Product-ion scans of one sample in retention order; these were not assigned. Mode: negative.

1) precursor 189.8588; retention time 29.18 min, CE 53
50.0124 (1), 61.9883 (100), 91.9900 (2), 104.0860 (1), 143.8665 (55), 161.8771 (42), 189.8597 (6)

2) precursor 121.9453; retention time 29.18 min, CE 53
57.0362 (2), 61.9883 (100), 91.9921 (3), 93.0905 (2)

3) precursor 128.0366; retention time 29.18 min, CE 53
76.4642 (15), 86.2788 (19), 91.9901 (26), 114.0604 (19), 128.0371 (100)

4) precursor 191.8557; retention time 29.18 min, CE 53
61.9883 (100), 73.9306 (7), 91.9910 (10), 92.9988 (8), 145.8635 (44), 163.8739 (30)

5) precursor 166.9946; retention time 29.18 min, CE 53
68.9959 (100), 91.9913 (17), 114.0624 (16), 118.8678 (19)

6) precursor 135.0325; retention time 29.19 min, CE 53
65.0146 (59), 66.0100 (20), 89.0251 (26), 92.0262 (100), 135.0325 (80)

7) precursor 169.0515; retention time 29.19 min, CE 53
83.0142 (100), 114.0250 (53), 115.0605 (50), 144.1355 (61), 169.0518 (56)

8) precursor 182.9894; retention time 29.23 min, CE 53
68.9959 (100), 112.9871 (27)

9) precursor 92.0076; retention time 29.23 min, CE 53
53.0686 (99), 58.6094 (100)

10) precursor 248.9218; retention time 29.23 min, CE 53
61.9885 (20), 91.9922 (28), 95.1339 (12), 99.9268 (100), 134.0057 (11), 208.8999 (11)

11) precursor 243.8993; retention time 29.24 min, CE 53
57.9295 (4), 61.9883 (100), 66.0242 (4), 88.9252 (5), 243.9012 (6)

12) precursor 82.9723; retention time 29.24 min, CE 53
66.1366 (91), 76.3654 (100)

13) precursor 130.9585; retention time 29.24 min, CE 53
50.3672 (58), 57.1951 (75), 61.7252 (77), 61.9883 (100), 90.7025 (92)

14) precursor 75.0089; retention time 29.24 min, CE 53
57.4751 (12), 60.9600 (15), 64.8155 (14), 71.7598 (14), 75.0089 (100)

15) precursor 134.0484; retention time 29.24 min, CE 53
50.0372 (23), 91.9894 (44), 107.0378 (50), 134.0487 (100)

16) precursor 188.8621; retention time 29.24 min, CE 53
61.9884 (100), 65.9098 (16), 66.9375 (18), 75.9563 (16), 91.9934 (28), 116.1560 (19), 130.0378 (20), 142.1058 (19), 142.8701 (25)

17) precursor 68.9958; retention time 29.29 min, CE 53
52.4659 (89), 55.6029 (100)

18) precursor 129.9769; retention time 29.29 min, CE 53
52.9402 (4), 52.9430 (4), 61.9883 (100), 91.9908 (10), 112.0658 (5)

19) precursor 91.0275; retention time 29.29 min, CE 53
50.6256 (87), 52.9768 (87), 60.5040 (95), 84.1525 (100)

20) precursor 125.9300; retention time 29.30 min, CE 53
65.9986 (59), 66.2963 (61), 67.5999 (52), 91.9920 (100), 125.9304 (84)

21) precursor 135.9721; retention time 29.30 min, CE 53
61.9884 (100), 65.9990 (8), 83.0822 (7), 91.9882 (7), 135.9720 (15)

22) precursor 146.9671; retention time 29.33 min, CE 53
61.9883 (100)

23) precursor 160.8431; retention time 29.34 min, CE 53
52.3300 (2), 55.0006 (2), 63.1819 (2), 63.3144 (2), 64.1012 (2), 91.9907 (4), 118.3699 (2), 160.8434 (100)

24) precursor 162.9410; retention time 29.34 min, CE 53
61.9883 (100), 64.9805 (2), 67.8941 (2), 72.0732 (3), 88.9414 (3), 154.9999 (3)

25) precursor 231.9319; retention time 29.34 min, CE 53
61.9884 (100), 91.9921 (5), 99.9270 (17), 155.9408 (4)

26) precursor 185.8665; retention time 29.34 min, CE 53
56.9019 (14), 61.9883 (100), 126.9831 (17), 136.0896 (16), 139.8739 (60), 157.8850 (25)

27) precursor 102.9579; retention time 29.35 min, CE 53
58.4667 (34), 59.0139 (45), 61.9886 (100), 78.7399 (34), 91.9909 (59)

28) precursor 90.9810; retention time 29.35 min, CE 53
59.1689 (94), 73.7521 (96), 75.7399 (100), 80.3454 (89)

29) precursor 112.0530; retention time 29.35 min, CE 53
61.5959 (24), 61.9986 (21), 70.1178 (22), 83.2035 (24), 110.5150 (25), 112.0531 (100)

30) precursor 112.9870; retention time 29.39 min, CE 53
68.9958 (100), 112.9871 (4)

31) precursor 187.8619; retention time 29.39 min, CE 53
61.9884 (100), 121.0639 (1), 125.8752 (1), 141.8694 (58), 159.8799 (36), 187.8619 (5)

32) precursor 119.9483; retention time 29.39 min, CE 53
61.9883 (100)

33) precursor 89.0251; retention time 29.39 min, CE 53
57.2337 (4), 60.0886 (4), 60.4933 (4), 89.0251 (100)

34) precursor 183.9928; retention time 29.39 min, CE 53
50.0616 (3), 65.9559 (3), 68.9958 (100), 69.9992 (46), 112.9873 (10), 113.9903 (22)

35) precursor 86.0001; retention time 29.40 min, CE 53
77.0987 (5), 77.8505 (5), 82.7954 (6), 86.0002 (100)

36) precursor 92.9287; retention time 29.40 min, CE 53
64.0064 (32), 65.0145 (79), 65.9985 (24), 92.9288 (100)

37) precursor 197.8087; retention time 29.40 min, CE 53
61.9883 (100), 91.9929 (23), 104.9932 (16), 160.8431 (33), 162.8411 (51), 197.8078 (17)

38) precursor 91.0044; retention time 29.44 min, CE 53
62.0039 (94), 74.3698 (100)

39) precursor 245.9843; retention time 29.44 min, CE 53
61.9883 (100), 68.9959 (1), 223.8402 (1)

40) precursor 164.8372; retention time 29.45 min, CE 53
61.9886 (35), 65.9987 (14), 91.9877 (17), 91.9933 (22), 152.9303 (13), 164.8373 (100)

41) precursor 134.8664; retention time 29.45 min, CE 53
57.0570 (9), 65.0145 (27), 92.0261 (47), 106.9470 (11), 134.8666 (100)

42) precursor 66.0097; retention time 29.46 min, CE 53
66.0097 (100)

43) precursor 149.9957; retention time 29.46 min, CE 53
53.6547 (79), 54.8834 (79), 67.3650 (83), 75.4240 (84), 76.5127 (87), 79.3490 (94), 84.4934 (93), 91.9916 (100)

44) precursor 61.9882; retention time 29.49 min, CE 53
61.9883 (100)

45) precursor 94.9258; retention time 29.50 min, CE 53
53.0302 (32), 60.0057 (27), 91.9909 (40), 94.9262 (100)

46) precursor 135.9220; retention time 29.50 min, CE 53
54.9983 (5), 58.0335 (5), 61.9883 (100), 128.0873 (6)

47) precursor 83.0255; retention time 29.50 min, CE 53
53.9999 (8), 64.2519 (9), 76.2611 (10), 83.0256 (100)

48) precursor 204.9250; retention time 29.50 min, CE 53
61.9884 (100), 65.9956 (5), 85.0340 (5), 91.9921 (7), 120.8904 (6)

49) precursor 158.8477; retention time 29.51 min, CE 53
51.5916 (26), 52.1189 (25), 73.8131 (28), 91.9884 (43), 91.9934 (42), 103.3436 (30), 158.8488 (100)

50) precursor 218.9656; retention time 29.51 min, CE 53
61.9883 (100), 68.9960 (89), 91.9918 (31), 112.9868 (22), 131.1286 (16), 154.9489 (40)

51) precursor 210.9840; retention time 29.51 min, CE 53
67.0540 (48), 68.9959 (58), 72.9578 (54), 91.0316 (47), 91.9913 (100), 96.8650 (50)

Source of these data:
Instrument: Thermo Q Exactive Orbitrap
Study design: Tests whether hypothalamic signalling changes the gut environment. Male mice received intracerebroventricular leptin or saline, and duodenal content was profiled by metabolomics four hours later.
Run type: pooled QC
Run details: treatment group: Quality Control; sample source: Quality Control; chromatography: HILIC; Merck SeQuant ZIC-HILIC (150 x 2.1 mm, 5 µm); material: Duodenum
Study: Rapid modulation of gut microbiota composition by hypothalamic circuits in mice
